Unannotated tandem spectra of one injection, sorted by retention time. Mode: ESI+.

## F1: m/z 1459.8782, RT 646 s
1374.9327 100
1343.4983 84
1435.7537 83
1205.7878 77
1259.5352 74
1112.6720 65
777.7289 64
1405.7515 63
1173.7133 57
547.4505 56
1224.2543 46
1348.3826 45
739.8666 43
676.8711 43

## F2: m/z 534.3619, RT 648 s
433.2407 100
377.1778 87
376.1750 73
489.3027 45
432.2376 40
375.1767 12
534.3610 9
431.2296 5
488.3023 5
321.1147 3
320.1119 3

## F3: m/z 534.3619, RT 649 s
489.2963 100
433.2143 18
488.3881 14
432.1862 6
517.4357 2

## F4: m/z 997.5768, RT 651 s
510.3207 100
509.3227 60
511.2778 48
941.5333 9
940.5294 5
979.3218 4
938.2227 3
980.7777 3
987.7618 3
899.2949 3
609.5518 3
966.9473 3
897.4318 2
455.0056 2

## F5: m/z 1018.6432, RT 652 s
532.2478 100
531.2830 73
1001.6699 6
1000.4677 4
533.3107 3
1003.4341 3

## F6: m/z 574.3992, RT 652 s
375.1719 100
319.1089 18
431.2346 17
558.1689 16
376.1599 5
197.1054 5
347.1077 5
90.0686 4
282.1718 4
256.9558 4
98.9911 3

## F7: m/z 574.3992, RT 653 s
487.2570 100
557.1348 35
565.1669 21
556.2906 20
431.2506 12
547.0615 6
516.1498 5
530.3324 4
488.3428 4
539.1662 3
385.2171 3
558.0402 3
514.3179 3
542.4809 3

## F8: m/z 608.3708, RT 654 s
553.1719 100
549.3607 85
548.3093 77
551.3136 49
528.3732 43
550.4347 41
593.1985 34
552.1705 23
497.0664 15
591.2256 14
402.0123 11
493.1458 9
565.3803 9
529.4843 9

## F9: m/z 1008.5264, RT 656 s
990.6958 100
989.9572 67
991.6503 60
935.3058 55
1001.7185 48
932.5239 46
504.4378 45
900.3014 42
844.4607 41
959.2200 38
544.3215 36
977.3247 35
601.2922 33
531.3499 32

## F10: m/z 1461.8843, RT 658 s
1426.8621 100
531.3038 81
1377.0060 73
823.0906 72
1390.8052 71
959.5171 56
794.6108 55
1113.7502 55
1413.2419 54
1272.2557 52
1040.3455 48
973.7769 44
1303.2920 44
841.5885 42

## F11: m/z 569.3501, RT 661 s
511.2846 100
510.2816 16
554.1610 14
513.2258 13
405.3155 12
475.1721 11
531.2363 11
457.1617 8
375.1576 5
419.1087 5
555.1672 5
182.8865 4
319.0919 4
431.2252 4

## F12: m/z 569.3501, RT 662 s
513.2964 100
511.3272 83
551.3990 68
509.2483 33
560.4089 24
527.2445 22
554.2852 19
552.4683 17
533.6010 12
510.3502 12
514.2178 11
550.5658 9
526.1782 9
557.0359 9

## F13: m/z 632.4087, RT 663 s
572.1917 100
128.1071 61
146.1175 38
573.1932 13
375.1563 9
146.9131 9
590.2052 8
547.2319 8
508.2691 6
574.1871 5
380.3483 5
477.7364 5
212.1115 5
158.8928 4

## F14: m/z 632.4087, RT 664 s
572.2201 100
614.1560 42
573.2166 19
589.3369 12
547.2753 11
571.2571 11
590.4836 10
532.1808 10
294.2668 10
552.2270 9
586.3033 9
574.3032 7
550.2820 7
427.0633 7

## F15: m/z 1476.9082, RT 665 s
1130.4238 100
1460.0649 74
1337.8784 57
1355.9525 47
835.7041 46
1435.2604 42
1100.1377 39
1195.7642 38
1081.6038 35
1433.6005 35
1311.8334 34
1344.5061 31
1404.4745 30
1342.4095 29

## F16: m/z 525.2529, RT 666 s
525.2503 100
469.1174 32
337.0234 25
413.0550 19
147.1168 3
239.0468 3
375.1584 2
227.0484 1
141.0697 1
159.0801 1
163.0153 1
465.3082 1
390.1340 1
440.2526 1

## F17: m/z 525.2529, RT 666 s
469.2091 100
465.1147 4
521.3441 3
343.4077 3
385.2332 2
406.3040 2
337.0928 2

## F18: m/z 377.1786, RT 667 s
321.1152 100
377.1780 76
320.1125 35
265.0522 32
264.0499 26
263.0462 6
319.1080 4
119.0854 2

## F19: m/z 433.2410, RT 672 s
98.9842 100
210.9499 35
208.9529 26
377.1779 16
320.9192 7
377.0913 6
322.9155 5
244.9975 5
376.1743 5
212.9470 5
321.1141 3
375.1582 3
321.0284 2

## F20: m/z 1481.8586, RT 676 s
995.6655 100
1425.9668 30
997.5317 19
1348.5323 15
1464.0345 15
879.6680 13
1437.4189 13
1263.0533 13
531.2659 12
547.4902 11
1392.4808 10
1438.2212 9
939.5977 9
1091.6797 9

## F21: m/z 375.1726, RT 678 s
319.1095 100
375.1723 56
263.0470 46

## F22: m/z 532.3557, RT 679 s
376.1753 100
432.2375 97
375.1716 52
488.3003 37
431.2341 24
195.0022 3
487.2968 3
319.1083 3
320.1131 2

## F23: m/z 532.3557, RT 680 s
488.2690 100
432.2278 18
487.2738 10
431.2147 7
488.9193 4

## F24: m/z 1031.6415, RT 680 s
975.4420 100
976.4421 54
919.3794 34
375.1633 13
531.2629 12
920.3821 10
263.0389 9
376.1581 9
427.3524 8
863.3141 8
1004.2399 7
478.4850 7
319.0820 7
370.4140 7

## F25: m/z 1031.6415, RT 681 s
975.4374 100
976.5247 50
974.5104 25
1013.5015 17
919.4553 15
1014.6332 7
545.0924 7
531.3135 5
957.4614 4
765.0928 4
972.5156 4
920.3494 4
1027.3805 4
918.5500 3

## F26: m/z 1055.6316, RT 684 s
547.3738 100
531.2506 93
999.5524 22
995.4692 20
1036.1678 14
757.2499 11
1039.9053 10
1017.5372 10
799.5481 8
567.4426 8
1022.4659 7
1037.6871 7
569.3685 6
625.4836 6

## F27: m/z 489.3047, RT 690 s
377.1781 100
376.1756 63
320.1123 24
321.1153 19
433.2416 11
375.1719 10
319.1090 7
432.2401 2
263.0420 2

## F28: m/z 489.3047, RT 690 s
433.2354 100
432.2700 29
377.1385 10
376.2243 4
431.3245 3
433.9912 3

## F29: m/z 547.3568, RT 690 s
375.1690 100
431.2306 59
529.1946 44
263.0369 25
174.1409 20
351.9980 19
356.2434 18
157.9350 18
499.7910 17
106.8869 17
360.1324 17
277.7593 17
415.1971 17
207.8496 17

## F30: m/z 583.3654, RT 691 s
543.2545 100
97.0761 81
525.2484 71
375.1576 15
431.2260 14
561.2737 11
106.0014 6
240.0410 6
496.8438 6
433.1167 6
273.9501 5
551.9323 5

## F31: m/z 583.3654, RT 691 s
525.2920 100
565.4819 17
527.1667 12
523.4222 9
566.2264 9
548.3666 8
564.6829 7
511.9251 6
465.2063 5
509.3862 5
547.3987 5
435.1797 5
339.1693 4
493.2107 4

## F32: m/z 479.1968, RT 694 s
369.1823 100
181.0260 37
447.1692 21
479.1941 12
179.0467 8
423.1325 6
245.0937 5
149.0362 5
193.0622 4
391.1074 4
117.0102 4
147.1168 3
189.0310 3
383.1978 2

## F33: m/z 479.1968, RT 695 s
461.5198 100
423.3450 60
391.3663 37
419.1592 34
438.3687 33
452.1031 25
463.9538 19
447.0910 14
432.3896 7

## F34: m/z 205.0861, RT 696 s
121.1013 100
135.1169 79
203.0849 65
163.1119 53
149.1331 51
187.1129 49
163.9669 42
125.9749 40
163.0776 38
146.9852 37
163.0054 36
187.9250 34
107.0854 33
162.1282 30

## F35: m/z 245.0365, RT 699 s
187.2426 100
182.0474 69
161.1836 35
217.0222 32
209.0127 22
245.0391 18
223.1582 10

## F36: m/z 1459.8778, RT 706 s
1097.5222 100
1441.6472 37
531.2153 28
1399.8176 26
1133.6442 19
674.2736 16
972.5448 16
1085.0399 15
1176.4624 14
1417.0686 13
1443.3772 13
1433.8838 13
1339.6283 11
1401.7288 10

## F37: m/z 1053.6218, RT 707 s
997.5264 100
1025.9727 60
585.1924 44
712.3840 29
1036.5754 26
992.6254 26
1011.6809 26
720.4854 23
1037.4797 21
1042.2445 20
1035.4955 18
1034.2091 18
865.7454 16
622.2584 16

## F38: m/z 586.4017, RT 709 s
526.2451 100
569.3765 38
525.2679 35
487.2726 22
527.3845 18
568.2527 9
550.1589 9
530.1895 8
545.3295 6
548.2686 4
529.4099 4
531.2357 3
431.2583 2
551.4020 2

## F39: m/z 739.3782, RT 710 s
721.3204 100
641.5779 66
657.4709 38
709.3955 28
531.4249 25
651.4346 24
677.6064 24
710.0577 22
679.5323 19
697.3190 18
473.4683 16
161.0986 16
555.2668 16
722.2454 15

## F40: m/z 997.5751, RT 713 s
510.2818 100
511.2842 58
509.2784 56
531.2588 6
432.2206 5
927.0355 4
186.9753 4
106.8855 3
981.5983 3
917.7375 3
986.5300 3
576.4922 3
787.7963 3
808.9102 3

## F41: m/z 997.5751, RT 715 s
510.3252 100
511.3068 44
509.3015 42
941.6871 5
940.8119 3

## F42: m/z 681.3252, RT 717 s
663.4529 100
609.1994 34
662.2629 31
195.0366 30
606.1792 29
654.3833 29
652.2639 25
375.3080 23
547.2792 22
532.3348 22
556.1107 21
573.1718 20
638.4171 18
635.3096 17

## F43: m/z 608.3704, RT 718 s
553.0901 100
548.1450 95
549.2224 84
551.2628 60
593.3048 36
591.3527 29
550.3703 26
528.3302 16
497.2796 16
590.4357 11
573.2419 10
606.3342 9
507.3022 7
209.2122 6

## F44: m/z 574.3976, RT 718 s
375.1718 100
431.2344 37
487.2986 8
558.1691 6
319.1105 5
420.4111 4
465.9480 4
346.7902 4
558.1074 4
108.9491 4
104.9200 4
150.0082 4
294.1090 3
309.2883 3

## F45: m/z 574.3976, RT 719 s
487.2500 100
557.2574 34
431.1928 25
556.3242 24
538.4235 12
547.3338 11
539.4167 9
389.1609 8
528.2383 7
514.3688 7
530.2162 6
554.7905 5
516.1282 5
489.2473 5

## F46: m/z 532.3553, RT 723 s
375.1719 100
431.2341 26
319.1092 15
487.2969 3

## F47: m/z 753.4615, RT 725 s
98.9843 100
211.1090 26
155.0467 26
267.1721 11
655.4916 11
133.0859 8
431.2250 4
233.1903 4
277.2161 3
531.2628 3
504.3234 3
753.4678 2
375.1694 2
278.2172 2

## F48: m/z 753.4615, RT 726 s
735.4319 100
736.5496 76
267.0969 20
655.5308 15
671.1106 14
531.3385 8
353.2170 7
623.5199 6
665.2947 5
697.2977 5
525.3082 5
532.2734 5
656.2660 5
693.2946 5

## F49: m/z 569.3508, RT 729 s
511.2854 100
510.2821 19
475.1723 19
405.3152 17
531.2344 14
554.1569 13
513.2218 9
457.1624 8
251.0456 6
182.8872 6
308.8773 3
327.3255 3
455.2413 3
295.7218 3

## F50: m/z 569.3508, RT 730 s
513.2370 100
511.4007 68
551.1744 20
560.5171 19
552.1761 15
510.3452 13
319.2240 10
514.3400 8
458.1957 6
497.3051 5
437.4025 5
369.1770 4
393.4034 4
550.4915 4

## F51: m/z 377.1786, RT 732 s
321.1155 100
377.1782 80
320.1126 35
265.0525 33
264.0502 24
263.0468 6
319.1079 2

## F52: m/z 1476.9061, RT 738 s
1415.6084 100
1355.6992 98
1448.9224 56
1431.0933 56
876.2318 55
865.4945 47
547.2013 47
1421.9012 46
1459.1683 44
1432.5059 43
554.0389 40
1403.6367 38
543.0757 37
1122.6517 36

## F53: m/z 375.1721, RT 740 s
319.1092 100
375.1719 55
263.0466 46

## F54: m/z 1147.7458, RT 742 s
1129.5668 100
1120.5511 80
1127.1084 62
1115.1196 53
986.4939 45
1087.5509 44
713.3362 42
1128.5228 39
1136.3656 38
1097.4886 35
1101.3187 33
1060.8512 29
1130.6041 29
807.2999 28

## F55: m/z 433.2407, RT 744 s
98.9843 100
210.9499 13
208.9529 10
244.9973 6
147.1168 4
377.0908 4
321.0286 2

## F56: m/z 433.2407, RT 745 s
320.8999 100
377.1708 96
322.9168 71
376.2216 30
318.9723 14
210.9667 8
208.9767 6
279.2410 3
321.9102 3
244.9991 2
415.3162 2

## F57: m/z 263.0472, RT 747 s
245.2797 100
217.0383 14
189.1239 12
203.1651 10
149.1220 9
165.2086 7
105.1041 7
205.1927 7
175.0371 6
246.1374 6
137.1039 4
148.0687 4
151.1166 3
133.1481 3

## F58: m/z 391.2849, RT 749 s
279.1195 100
148.9677 77
335.1455 20
167.1082 15
373.2403 13
261.1391 13
278.2287 4
331.1393 3
241.2751 3
280.9199 2
359.2451 2
309.1644 2

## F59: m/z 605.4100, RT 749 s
547.3356 100
546.3322 25
265.1898 18
587.3203 16
545.2530 11
588.4774 8
531.3865 7
509.3748 7
267.2575 6
549.8136 4
577.9083 4
321.2383 3
341.3653 3
542.8062 3

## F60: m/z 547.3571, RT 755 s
184.0730 100
133.0860 93
371.1622 51
292.2366 42
121.0648 31
291.2327 29
375.1599 24
247.2053 22
209.1173 22
134.0892 22
185.0778 21
177.1114 20
529.1931 19
166.0960 17

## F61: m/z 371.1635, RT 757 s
259.1586 100
354.9622 33
241.1260 27
147.0087 19
129.0740 15
353.1688 14
329.1289 11
268.2907 6
315.1939 3
111.1267 3
195.0921 2
311.0193 2

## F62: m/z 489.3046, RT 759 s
433.2819 100
432.3142 30
472.4292 28
471.2859 11
377.2277 8
431.3168 6
448.2360 6
376.2731 5
480.9592 4
401.0533 3
445.4929 3
369.2358 2
429.3830 2
434.5089 2

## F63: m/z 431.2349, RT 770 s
98.9843 100
208.9529 34
210.9499 17
375.1713 16
319.1092 6
320.9189 6
318.9214 3
413.0766 2

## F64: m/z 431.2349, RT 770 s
375.1930 100
320.8657 89
318.8813 47
208.8802 9
210.9492 4
413.2049 4
371.2800 3
321.8222 2
319.9437 2

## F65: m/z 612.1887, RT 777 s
357.0673 100
355.0698 64
279.1144 45
356.0696 36
221.0842 33
149.0445 26
223.0510 25
285.0099 24
539.1010 22
287.0082 20
595.1569 20
402.9818 15
335.1764 14
283.0477 13

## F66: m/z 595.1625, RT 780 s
539.0719 100
565.1238 37
335.2217 37
483.0505 15
566.0664 15
415.2119 14
577.3104 12
279.0198 12
271.1513 8
407.0369 6
388.9650 5
509.0740 5
457.4232 5
540.1379 5

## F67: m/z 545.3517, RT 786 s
485.2519 100
528.2910 97
456.7805 57
527.3047 56
526.5528 44
471.2582 42
497.4071 38
501.1295 35
460.9603 34
509.4835 32
523.5255 30
407.4751 28
487.1663 25
449.2769 25

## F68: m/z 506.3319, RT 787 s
489.3469 100
488.3357 20
446.0689 8
421.1517 5
462.4361 5
419.2032 4
386.2918 4
443.1055 4
463.1809 3
283.2876 3
299.1864 3
184.2194 3
422.1981 3
490.1807 3

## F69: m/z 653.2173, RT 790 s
597.2847 100
636.4604 63
635.0819 52
593.3165 45
609.2185 34
531.3128 34
617.2087 31
555.3010 22
549.3887 20
533.3325 20
594.3381 19
571.3044 19
595.4178 17
253.0877 16

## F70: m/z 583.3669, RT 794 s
525.3218 100
565.2975 100
566.4146 62
523.1788 42
473.2287 38
574.7519 17
527.2391 17
539.2124 16
561.0115 15
395.1810 14
497.0954 14
498.2779 14
521.0750 14
542.1530 13

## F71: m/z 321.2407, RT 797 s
321.2399 100
265.0522 54
264.0500 19
98.9841 7
243.1167 4
217.1014 3
243.0815 2
215.0843 2
304.0254 2
303.2316 2
105.0336 2
263.0443 2
137.0956 2
293.1315 2

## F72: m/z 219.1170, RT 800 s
91.0853 100
141.0437 70
201.1913 26
145.0568 17
178.0785 13
163.1293 11
135.1632 10
191.2060 7
158.9621 5
173.1954 4
176.0684 3
149.1304 2

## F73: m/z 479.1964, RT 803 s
423.1783 100
447.1967 24
424.1781 13
240.2040 5
461.2320 5
193.0514 4
366.9621 3
408.7728 2

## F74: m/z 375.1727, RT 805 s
319.1090 100
375.1716 56
263.0465 47

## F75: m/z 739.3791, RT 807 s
721.6442 100
720.7645 65
641.4762 56
679.3060 48
695.3699 42
665.0028 31
635.7205 30
676.6244 28
409.2191 26
697.2488 25
709.3557 20
718.2281 20
706.4127 20
570.3413 20

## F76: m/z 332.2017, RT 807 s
290.2475 100
119.0854 49
248.2006 19
212.2382 11
98.9842 7
193.1022 7
156.1787 5
245.7630 5
201.7882 4

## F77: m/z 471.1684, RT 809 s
453.0278 100
465.3035 80
85.9495 33

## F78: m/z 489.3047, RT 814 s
377.1775 100
376.1745 70
321.1151 18
320.1123 17
375.1678 14
433.2396 10
319.1076 8
351.1350 3
303.0625 3
425.0085 3
434.2890 3
266.1984 3
149.1958 3
470.8946 3

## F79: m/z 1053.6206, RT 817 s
584.1870 100
768.6691 77
1039.1052 57
585.3361 40
1011.7333 39
997.6344 36
771.2872 17
782.6521 17

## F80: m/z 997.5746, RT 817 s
510.2815 100
509.2776 60
511.2843 56
376.1606 5
146.9358 2
402.1121 2
393.0099 2

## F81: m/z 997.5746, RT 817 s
510.2290 100
511.2974 59
509.3167 39
940.5000 21
941.4708 18
516.0359 4
406.3430 4
981.2024 3
755.0430 3

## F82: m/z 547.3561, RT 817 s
375.1716 100
529.1941 85
376.1653 79
431.2245 50
419.3761 40
263.0306 35
420.2373 35
184.1194 35
416.1959 32
182.0176 31
166.8722 31
536.4340 31
94.0007 30
281.3050 30

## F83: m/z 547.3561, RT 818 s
487.3528 100
529.2784 45
405.4173 33
530.4437 25
506.1317 15
488.1523 9
533.1919 7
401.3504 5
491.2986 5
466.9345 4
489.4325 4
427.4328 3
225.8627 3
431.3275 3

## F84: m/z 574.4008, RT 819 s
487.3372 100
486.6911 17
431.2195 15
488.3820 11
562.8248 9
547.1225 9
557.3696 9
556.6425 9
530.3748 8
337.1320 5
329.1905 5
319.3393 4
350.2151 4
555.6716 4

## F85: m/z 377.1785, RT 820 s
321.1152 100
377.1780 63
265.0524 41
320.1125 38
264.0501 31
263.0463 9
319.1093 3
375.1606 2

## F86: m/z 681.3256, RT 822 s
664.3124 100
195.0577 97
387.3812 35
665.1194 33
595.2799 29
654.4620 29
531.2607 27
653.3882 22
582.1528 8

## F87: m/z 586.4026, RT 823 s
526.2435 100
569.4777 50
487.2414 40
527.2988 23
525.3323 19
545.1407 15
415.2060 10
544.2536 8
530.2594 7
568.4325 7
531.2708 5
550.1526 5
529.4573 5
528.2354 4

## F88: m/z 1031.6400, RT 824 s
975.4276 100
974.2561 34
976.3975 19
1013.6007 10
545.3063 10
919.4335 5
963.5034 5
994.3666 4
970.6189 4
529.3232 4
1014.5531 4
958.5469 3
999.5391 3
662.3088 3

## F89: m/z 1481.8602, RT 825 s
996.6501 100
1034.7799 61
1426.7837 59
995.5472 57
1425.9333 30
1464.8087 25
939.5527 22
1404.6794 16
1469.4742 16
1446.9198 16
1033.5659 16
997.6726 15
802.5835 13
1303.1300 12

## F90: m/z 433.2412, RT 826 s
377.1889 100
376.1682 32
320.8681 14
322.9108 11
375.2284 3

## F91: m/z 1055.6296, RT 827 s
547.2688 100
995.6035 16
1009.9512 13
999.5844 12
1046.5946 11
531.3317 11
472.5361 6
835.5580 6
893.6085 5
945.6953 5
533.3273 5
800.5321 4
935.6501 4
1051.9893 4

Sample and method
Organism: Homo sapiens
Instrument: LTQ Orbitrap Velos
Preparation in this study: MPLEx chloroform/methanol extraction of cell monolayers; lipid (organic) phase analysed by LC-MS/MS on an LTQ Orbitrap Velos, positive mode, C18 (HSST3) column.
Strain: Calu-3
Material: cultured lung cells, lipid extract
Method: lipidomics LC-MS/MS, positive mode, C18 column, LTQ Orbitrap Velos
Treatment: pandemic H1N1 influenza virus (Cal04)
Extract: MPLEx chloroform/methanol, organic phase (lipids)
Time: 12 h
Title: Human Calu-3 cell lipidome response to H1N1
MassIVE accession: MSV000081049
